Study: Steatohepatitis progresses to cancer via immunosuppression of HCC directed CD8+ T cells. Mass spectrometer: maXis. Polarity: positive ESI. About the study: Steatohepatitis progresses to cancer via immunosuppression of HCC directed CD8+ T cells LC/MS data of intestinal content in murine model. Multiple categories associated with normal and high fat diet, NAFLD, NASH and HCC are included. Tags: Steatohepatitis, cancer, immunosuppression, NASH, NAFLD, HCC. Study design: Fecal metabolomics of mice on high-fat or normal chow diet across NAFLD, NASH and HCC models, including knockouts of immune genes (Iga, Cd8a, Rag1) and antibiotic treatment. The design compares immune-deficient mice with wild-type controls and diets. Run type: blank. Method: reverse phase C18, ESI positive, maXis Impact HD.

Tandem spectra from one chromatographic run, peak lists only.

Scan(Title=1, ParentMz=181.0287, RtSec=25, data=[(80.991, 136), (93.068, 136), (95.974, 165), (97.968, 625), (98.975, 519), (108.987, 91), (113.963, 152), (124.995, 95), (139.962, 66), (141.936, 115), (141.958, 629), (153.003, 115), (155.031, 99), (157.975, 399), (158.971, 111), (159.971, 1000), (162.985, 119), (176.022, 99), (177.978, 177), (177.995, 152), (178.115, 161)])

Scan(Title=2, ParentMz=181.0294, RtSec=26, data=[(84.960, 91), (97.969, 383), (98.978, 81), (111.842, 50), (112.075, 60), (113.965, 319), (131.975, 128), (134.996, 94), (140.000, 114), (141.958, 409), (155.033, 81), (157.975, 178), (159.970, 1000), (175.984, 81), (176.029, 67), (177.978, 302)])

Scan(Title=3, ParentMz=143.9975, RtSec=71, data=[(83.021, 87), (84.959, 1000), (98.981, 104), (102.956, 74), (114.954, 151), (116.974, 48), (125.989, 143), (134.997, 177), (136.949, 125), (143.994, 91)])

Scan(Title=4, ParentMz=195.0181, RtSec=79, data=[(90.055, 286), (135.045, 214), (147.997, 337), (148.968, 174), (149.011, 255), (153.009, 245), (155.973, 1000), (173.070, 174), (173.986, 755), (174.802, 194), (191.995, 224), (195.015, 194)])

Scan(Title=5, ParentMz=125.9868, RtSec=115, data=[(84.960, 1000), (102.966, 140), (115.897, 127)])

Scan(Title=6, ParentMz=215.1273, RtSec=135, data=[(113.957, 52), (123.100, 87), (133.101, 127), (139.075, 153), (142.950, 109), (149.940, 114), (150.973, 109), (159.979, 153), (168.014, 92), (190.960, 70), (191.965, 83), (192.960, 48), (194.957, 153), (206.087, 87), (215.125, 1000)])

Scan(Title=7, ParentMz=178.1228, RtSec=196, data=[(84.959, 102), (116.984, 92), (131.004, 71), (135.949, 88), (137.096, 64), (149.013, 81), (150.016, 92), (162.070, 78), (173.060, 49), (178.120, 1000)])

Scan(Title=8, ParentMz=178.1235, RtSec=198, data=[(85.014, 49), (119.046, 222), (126.007, 169), (141.012, 116), (149.011, 196), (150.011, 93), (158.968, 111), (166.984, 169), (167.019, 102), (178.123, 1000)])

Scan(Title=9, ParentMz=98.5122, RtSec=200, data=[(87.005, 274), (87.507, 109), (91.334, 139), (96.009, 168), (96.530, 102), (98.512, 1000)])

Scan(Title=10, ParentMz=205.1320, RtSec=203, data=[(149.011, 76), (162.091, 95), (176.058, 126), (181.119, 134), (181.957, 111), (188.003, 122), (196.132, 145), (205.128, 1000)])

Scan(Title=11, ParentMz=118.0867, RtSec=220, data=[(98.977, 102), (118.085, 1000)])

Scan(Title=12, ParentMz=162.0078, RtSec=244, data=[(112.990, 271), (128.047, 400), (149.062, 1000), (151.072, 371), (157.093, 171), (160.070, 843)])

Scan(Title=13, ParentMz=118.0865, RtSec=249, data=[(98.987, 116), (118.086, 1000)])

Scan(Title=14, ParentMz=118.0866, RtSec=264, data=[(116.970, 71), (117.098, 109), (117.934, 88), (117.958, 109), (118.033, 80), (118.087, 1000)])

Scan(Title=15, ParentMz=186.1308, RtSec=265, data=[(75.024, 167), (84.961, 176), (98.971, 130), (117.978, 51), (139.026, 65), (145.100, 65), (148.994, 181), (162.034, 83), (163.115, 1000), (163.937, 60), (163.962, 97), (169.969, 148), (170.989, 176), (174.980, 88), (177.024, 153), (181.018, 102), (181.122, 83), (181.940, 97)])

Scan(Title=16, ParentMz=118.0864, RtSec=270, data=[(106.527, 59), (118.086, 1000)])

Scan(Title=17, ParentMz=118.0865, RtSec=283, data=[(101.059, 122), (118.086, 1000)])

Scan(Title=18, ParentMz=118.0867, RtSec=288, data=[(98.976, 158), (118.086, 1000)])

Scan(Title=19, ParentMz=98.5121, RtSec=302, data=[(87.004, 1000), (90.948, 84), (95.009, 146), (96.011, 748)])

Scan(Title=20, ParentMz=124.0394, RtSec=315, data=[(84.957, 82), (124.039, 1000)])

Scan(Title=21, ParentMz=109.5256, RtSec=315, data=[(78.000, 132), (79.018, 40), (86.006, 219), (87.004, 1000), (88.006, 59), (90.944, 38), (95.014, 165), (96.009, 451), (97.014, 52), (99.015, 51), (99.940, 33), (105.016, 121), (106.016, 33)])

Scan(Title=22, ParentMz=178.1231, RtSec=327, data=[(81.068, 92), (119.050, 230), (167.023, 79), (171.008, 109), (178.125, 1000)])

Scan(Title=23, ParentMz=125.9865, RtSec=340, data=[(84.045, 129), (84.962, 1000), (99.022, 141), (123.017, 180)])

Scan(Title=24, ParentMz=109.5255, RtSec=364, data=[(77.998, 427), (87.004, 1000), (96.011, 293)])

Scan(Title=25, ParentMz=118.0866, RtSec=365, data=[(76.926, 135), (118.086, 1000)])

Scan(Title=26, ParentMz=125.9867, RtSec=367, data=[(84.960, 1000), (102.969, 82), (103.971, 94), (113.023, 137), (120.981, 90)])

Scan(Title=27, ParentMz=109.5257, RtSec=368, data=[(87.003, 596), (88.002, 885), (90.905, 539), (96.008, 1000), (97.009, 442)])

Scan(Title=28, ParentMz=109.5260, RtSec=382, data=[(80.026, 208), (86.009, 208), (88.023, 215), (95.011, 236), (95.985, 236), (96.010, 1000), (105.018, 257)])

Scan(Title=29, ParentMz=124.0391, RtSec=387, data=[(102.975, 114), (124.040, 1000)])

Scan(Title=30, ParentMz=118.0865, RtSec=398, data=[(117.069, 75), (117.953, 39), (118.087, 1000)])
